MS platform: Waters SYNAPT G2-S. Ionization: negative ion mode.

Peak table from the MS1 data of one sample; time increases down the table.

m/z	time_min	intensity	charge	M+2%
695.544	12.94	2.4e2	-	-
239.069	12.94	1.8e2	-	-
149.010	12.94	1.4e2	-	-
211.036	12.94	1.2e2	-	-
202.906	12.94	9.1e1	-	-
161.913	12.96	2.2e2	-	-
202.859	12.96	1.4e2	-	-
149.995	12.98	5.0e2	-	-
102.957	12.98	4.1e2	-	-
321.213	12.98	3.1e2	-	-
297.046	12.98	3.0e2	-	-
323.812	12.98	1.8e2	-	-
181.049	12.98	1.4e2	-	-
249.118	12.98	1.2e2	-	-
365.061	12.98	1.2e2	-	-
619.421	12.99	5.2e2	-	-
411.305	12.99	3.8e2	-	-
284.842	12.99	2.3e2	-	-
258.845	12.99	2.3e2	-	-
284.876	12.99	1.7e2	-	-
875.706	12.99	1.6e2	1	-
84.939	13.02	3.7e2	-	-
180.973	13.02	3.5e2	-	-
453.393	13.02	3.3e2	-	-
395.246	13.02	2.3e2	-	-
263.877	13.02	2.2e2	-	-
254.828	13.02	1.4e2	-	-
143.924	13.04	4.8e2	-	-
306.823	13.04	3.6e2	-	-
218.858	13.04	2.9e2	-	-
295.180	13.04	2.0e2	-	-
381.231	13.04	1.9e2	-	-
256.232	13.04	1.7e2	-	-
236.841	13.04	1.4e2	-	-
308.196	13.06	2.8e2	-	-
144.046	13.06	2.4e2	-	-
233.153	13.06	1.4e2	-	-
353.201	13.07	4.2e2	-	-
316.948	13.07	3.0e2	-	-
157.012	13.07	2.8e2	-	-
292.985	13.07	2.1e2	-	-
145.925	13.07	1.3e2	-	-
92.928	13.07	1.3e2	-	-
145.050	13.07	1.3e2	-	-
248.961	13.09	5.0e2	-	-
196.869	13.09	2.3e2	-	-
176.884	13.09	1.3e2	-	-
681.512	13.09	1.2e2	-	-
337.030	13.11	2.1e2	-	-
339.325	13.11	2.1e2	-	-
130.945	13.11	1.9e2	-	-
395.389	13.11	1.9e2	-	-
391.003	13.11	1.8e2	-	-
171.067	13.11	1.8e2	-	-
216.991	13.11	1.1e2	-	-
234.818	13.11	8.7e1	-	-
237.038	13.13	2.3e2	-	-
281.248	13.13	2.1e2	-	-
223.098	13.13	1.9e2	-	-
359.865	13.13	1.8e2	-	-
225.026	13.13	1.8e2	-	-
158.084	13.13	1.3e2	-	-
369.300	13.13	9.8e1	-	-
176.896	13.14	6.4e2	-	-
174.864	13.14	1.7e2	-	-
269.213	13.14	1.7e2	-	-
265.874	13.14	1.6e2	-	-
240.834	13.14	8.6e1	-	-
275.166	13.16	3.6e2	-	-
181.001	13.16	2.1e2	-	-
216.888	13.16	1.8e2	-	-
709.560	13.16	1.4e2	-	-
337.201	13.18	2.5e2	-	-
323.223	13.18	2.4e2	-	-
197.992	13.18	2.2e2	-	-
325.188	13.18	2.0e2	-	-
117.153	13.18	1.0e2	-	-
309.004	13.21	2.3e2	-	-
667.512	13.21	1.5e2	-	-
134.061	13.21	1.3e2	-	-
138.910	13.21	1.3e2	-	-
489.262	13.22	2.2e2	-	-
224.027	13.22	1.8e2	-	-
921.697	13.22	1.2e2	-	-
144.068	13.22	9.8e1	-	-
296.795	13.24	3.5e2	-	-
161.936	13.26	4.3e2	-	-
874.704	13.26	3.4e2	-	-
238.932	13.26	2.5e2	-	-
239.068	13.26	2.2e2	-	-
166.985	13.26	1.5e2	-	-
383.189	13.26	1.2e2	-	-
140.931	13.26	9.8e1	-	-
158.941	13.27	1.8e2	-	-
237.919	13.27	1.2e2	-	-
873.704	13.29	2.6e2	-	-
875.695	13.29	2.2e2	-	-
146.985	13.29	2.0e2	-	-
297.242	13.29	1.8e2	-	-
174.953	13.29	1.3e2	-	-
114.950	13.31	2.3e2	-	-
177.896	13.31	1.8e2	-	-
308.201	13.31	1.3e2	-	-
467.407	13.31	1.0e2	-	-
248.972	13.33	5.1e2	-	-
920.707	13.33	3.4e2	-	-
695.541	13.33	2.9e2	-	-
233.154	13.33	2.5e2	-	-
367.357	13.34	4.2e2	-	-
238.912	13.36	5.1e2	-	-
137.968	13.36	2.2e2	-	-
138.961	13.39	8.0e2	-	-
239.836	13.41	7.8e2	-	-
411.242	13.41	7.5e2	-	-
167.862	13.41	7.5e2	-	-
284.840	13.41	5.6e2	-	-
101.925	13.42	7.3e2	-	-
183.856	13.42	6.4e2	-	-
489.258	13.42	5.3e2	-	-
220.849	13.42	5.2e2	-	-
168.870	13.42	4.0e2	-	-
518.667	13.44	4.7e2	-	-
213.867	13.44	4.3e2	-	-
416.735	13.46	6.0e2	-	-
206.828	13.46	5.8e2	-	-
285.942	13.46	3.1e2	-	-
344.812	13.47	7.7e2	-	-
176.896	13.47	6.6e2	-	-
272.884	13.47	6.1e2	-	-
266.852	13.47	5.2e2	-	-
238.077	13.47	4.8e2	-	-
384.767	13.47	4.4e2	-	-
191.918	13.47	3.5e2	-	-
306.822	13.47	3.3e2	-	-
394.790	13.47	3.1e2	-	-
258.085	13.49	7.0e2	-	-
346.816	13.49	5.7e2	-	-
301.808	13.49	4.6e2	-	-
295.608	13.49	4.5e2	-	-
159.893	13.49	4.0e2	-	-
482.295	13.49	3.2e2	-	-
246.887	13.49	3.0e2	-	-
171.947	13.49	2.9e2	-	-
462.266	13.49	2.6e2	-	-
161.908	13.49	2.6e2	-	-
562.250	13.49	2.5e2	-	-
184.877	13.51	5.8e2	-	-
362.817	13.51	4.3e2	-	-
354.828	13.51	4.0e2	-	-
462.777	13.51	3.7e2	-	-
578.244	13.51	3.2e2	-	-
190.852	13.51	3.1e2	-	-
414.799	13.51	2.9e2	-	-
340.799	13.51	2.0e2	-	-
196.869	13.53	6.1e2	-	-
207.898	13.53	4.7e2	-	-
572.759	13.53	3.8e2	-	-
196.921	13.53	3.7e2	-	-
245.067	13.53	2.9e2	-	-
708.735	13.53	2.6e2	-	-
402.827	13.53	2.4e2	-	-
430.770	13.53	2.0e2	-	-
400.830	13.54	6.6e2	-	-
104.954	13.54	5.8e2	-	-
504.770	13.54	4.5e2	-	-
154.948	13.54	4.4e2	-	-
411.303	13.54	3.9e2	-	-
186.875	13.54	3.5e2	-	-
668.212	13.54	3.5e2	-	-
334.841	13.54	3.4e2	-	-
276.886	13.54	3.4e2	-	-
582.217	13.54	3.3e2	-	-
240.911	13.57	8.1e2	-	-
148.900	13.57	4.5e2	-	-
430.805	13.57	4.4e2	-	-
468.816	13.57	4.0e2	-	-
539.160	13.57	4.0e2	-	-
588.762	13.57	3.9e2	-	-
228.901	13.57	2.9e2	-	-
224.939	13.57	2.6e2	-	-
313.607	13.57	2.4e2	-	-
736.197	13.57	2.0e2	-	-
336.855	13.59	6.3e2	-	-
164.928	13.59	6.0e2	-	-
272.891	13.59	5.2e2	-	-
296.616	13.59	3.9e2	-	-
89.025	13.59	3.2e2	-	-
404.842	13.61	8.0e2	-	-
292.987	13.61	7.2e2	-	-
184.915	13.61	5.4e2	-	-
472.828	13.61	5.4e2	-	-
562.808	13.61	5.3e2	-	-
453.923	13.61	4.9e2	-	-
585.235	13.61	4.7e2	-	-
494.818	13.61	4.7e2	-	-
282.123	13.61	4.4e2	-	-
172.886	13.61	4.3e2	-	-
670.813	13.61	4.0e2	-	-
456.859	13.61	3.6e2	-	-
672.779	13.61	3.1e2	-	-
358.845	13.61	2.9e2	-	-
412.859	13.61	2.3e2	-	-
224.999	13.61	2.1e2	-	-
384.860	13.61	1.8e2	-	-
246.075	13.62	6.0e2	-	-
137.036	13.62	4.8e2	-	-
676.793	13.62	3.6e2	-	-
340.877	13.62	3.5e2	-	-
426.830	13.62	3.1e2	-	-
332.880	13.62	3.0e2	-	-
526.853	13.62	2.6e2	-	-
498.827	13.62	2.0e2	-	-
422.814	13.62	1.8e2	-	-
776.722	13.62	1.8e2	-	-
138.911	13.64	5.5e2	-	-
368.889	13.64	4.7e2	-	-
323.219	13.64	4.6e2	-	-
608.802	13.64	3.0e2	-	-
468.855	13.64	2.4e2	-	-
408.861	13.64	2.0e2	-	-
351.250	13.64	2.0e2	-	-
170.944	13.66	6.2e2	-	-
298.942	13.66	5.2e2	-	-
740.770	13.66	3.6e2	-	-
536.804	13.66	3.2e2	-	-
654.844	13.66	3.1e2	-	-
834.755	13.67	7.5e2	-	-
630.794	13.67	6.6e2	-	-
698.780	13.67	6.5e2	-	-
240.930	13.67	5.9e2	-	-
428.962	13.67	5.8e2	-	-
411.861	13.67	5.7e2	-	-
738.800	13.67	5.5e2	-	-
366.929	13.67	4.5e2	-	-
496.947	13.67	3.5e2	-	-
456.898	13.69	8.1e2	-	-
766.770	13.69	7.8e2	-	-
580.865	13.69	7.1e2	-	-
157.012	13.69	6.4e2	-	-
805.814	13.69	6.0e2	-	-
308.916	13.69	5.8e2	-	-
881.789	13.69	4.9e2	-	-
784.822	13.69	4.4e2	-	-
839.800	13.69	4.2e2	-	-
790.814	13.69	4.1e2	-	-
632.919	13.69	3.7e2	-	-
975.783	13.71	8.1e2	-	-
912.801	13.71	7.5e2	-	-
630.883	13.71	6.9e2	-	-
1038.716	13.71	6.8e2	-	-
891.823	13.71	6.7e2	-	-
698.871	13.71	6.3e2	-	-
1016.768	13.71	6.0e2	-	-
376.904	13.71	5.7e2	-	-
730.816	13.71	5.3e2	-	-
358.936	13.71	5.3e2	-	-
926.788	13.71	5.1e2	-	-
444.891	13.71	5.0e2	-	-
458.869	13.71	5.0e2	-	-
909.788	13.71	4.9e2	-	-
943.786	13.71	4.1e2	-	-
873.810	13.73	7.9e2	-	-
562.896	13.73	7.6e2	-	-
668.838	13.73	7.3e2	-	-
812.799	13.73	6.7e2	-	-
980.780	13.73	6.3e2	-	-
600.851	13.73	6.3e2	-	-
532.863	13.73	5.7e2	-	-
226.966	13.73	5.3e2	-	-
894.791	13.73	5.3e2	-	-
870.795	13.73	5.3e2	-	-
676.832	13.73	4.0e2	-	-
806.784	13.73	3.4e2	-	-
552.857	13.75	6.8e2	-	-
880.793	13.75	6.6e2	-	-
662.827	13.75	6.2e2	-	-
264.935	13.75	5.6e2	-	-
222.961	13.75	4.1e2	-	-
828.765	13.75	2.9e2	-	-
594.840	13.77	6.6e2	-	-
358.846	13.77	4.9e2	-	-
466.853	13.79	6.6e2	-	-
472.831	13.79	4.5e2	-	-
298.943	13.79	4.0e2	-	-
524.848	13.79	2.7e2	-	-
602.828	13.81	7.0e2	-	-
172.887	13.81	3.9e2	-	-
436.876	13.81	3.6e2	-	-
676.788	13.81	3.6e2	-	-
351.253	13.81	2.8e2	-	-
586.856	13.82	7.5e2	-	-
256.236	13.82	4.8e2	-	-
323.220	13.82	4.5e2	-	-
672.818	13.82	3.2e2	-	-
712.831	13.82	3.0e2	-	-
240.926	13.82	2.8e2	-	-
382.894	13.84	7.5e2	-	-
604.828	13.84	5.1e2	-	-
540.815	13.84	4.8e2	-	-
538.836	13.84	3.9e2	-	-
300.904	13.84	2.8e2	-	-
352.918	13.84	2.7e2	-	-
162.955	13.84	2.5e2	-	-
156.894	13.84	2.4e2	-	-
750.765	13.84	2.2e2	-	-
512.853	13.86	8.2e2	-	-
404.841	13.86	7.3e2	-	-
536.842	13.86	7.2e2	-	-
468.855	13.86	7.0e2	-	-
266.850	13.86	4.8e2	-	-
402.863	13.86	4.4e2	-	-
228.893	13.86	3.9e2	-	-
488.894	13.86	3.5e2	-	-
397.891	13.86	3.1e2	-	-
572.849	13.86	2.5e2	-	-
400.867	13.87	8.2e2	-	-
286.875	13.87	6.3e2	-	-
360.912	13.87	6.2e2	-	-
654.841	13.87	4.4e2	-	-
118.927	13.87	4.1e2	-	-
314.908	13.87	4.0e2	-	-
358.874	13.87	3.8e2	-	-
188.873	13.87	2.8e2	-	-
154.948	13.87	2.7e2	-	-
294.831	13.87	2.7e2	-	-
292.926	13.89	6.5e2	-	-
368.889	13.89	5.8e2	-	-
284.930	13.89	5.2e2	-	-
596.810	13.89	5.1e2	-	-
644.849	13.89	4.0e2	-	-
614.787	13.89	3.9e2	-	-
666.795	13.89	3.7e2	-	-
568.812	13.89	3.7e2	-	-
532.821	13.89	3.6e2	-	-
186.930	13.89	3.5e2	-	-
430.839	13.89	3.4e2	-	-
166.925	13.89	3.2e2	-	-
686.782	13.89	2.9e2	-	-
218.982	13.91	7.2e2	-	-
339.867	13.91	4.2e2	-	-
178.934	13.91	4.0e2	-	-
242.911	13.91	3.9e2	-	-
264.893	13.91	3.7e2	-	-
354.827	13.91	3.5e2	-	-
318.875	13.91	3.5e2	-	-
430.861	13.91	3.5e2	-	-
360.876	13.94	7.3e2	-	-
530.826	13.94	6.0e2	-	-
576.862	13.94	5.7e2	-	-
198.901	13.94	4.8e2	-	-
562.795	13.94	4.2e2	-	-
330.836	13.94	4.1e2	-	-
376.879	13.95	7.3e2	-	-
334.876	13.95	6.7e2	-	-
208.961	13.95	4.8e2	-	-
528.822	13.95	4.6e2	-	-
416.833	13.95	4.5e2	-	-
494.809	13.95	4.2e2	-	-
288.871	13.95	4.1e2	-	-
584.783	13.95	3.8e2	-	-
460.856	13.97	7.7e2	-	-
656.806	13.97	6.3e2	-	-
594.836	13.97	5.2e2	-	-
528.841	13.97	5.2e2	-	-
396.845	13.97	4.4e2	-	-
325.907	13.97	4.3e2	-	-
484.820	13.97	3.9e2	-	-
150.938	13.97	3.9e2	-	-
482.806	13.97	3.3e2	-	-
101.952	13.99	7.8e2	-	-
650.784	13.99	7.2e2	-	-
178.949	13.99	7.2e2	-	-
578.795	13.99	7.1e2	-	-
392.836	13.99	7.0e2	-	-
580.794	13.99	6.2e2	-	-
544.820	13.99	5.4e2	-	-
572.778	13.99	5.3e2	-	-
422.811	13.99	4.9e2	-	-
592.757	13.99	4.7e2	-	-
436.799	13.99	4.6e2	-	-
177.903	13.99	4.1e2	-	-
436.869	13.99	4.1e2	-	-
648.780	13.99	3.4e2	-	-
744.683	13.99	2.6e2	-	-
392.870	14.01	8.2e2	-	-
152.916	14.01	7.7e2	-	-
686.732	14.01	7.6e2	-	-
104.929	14.01	7.5e2	-	-
528.770	14.01	7.2e2	-	-
478.806	14.01	6.7e2	-	-
564.759	14.01	5.9e2	-	-
604.791	14.01	5.2e2	-	-
394.815	14.01	4.8e2	-	-
132.928	14.01	4.0e2	-	-
582.792	14.01	3.4e2	-	-
616.770	14.01	2.9e2	-	-
310.886	14.02	6.4e2	-	-
180.900	14.02	6.4e2	-	-
540.777	14.02	5.6e2	-	-
494.774	14.02	5.4e2	-	-
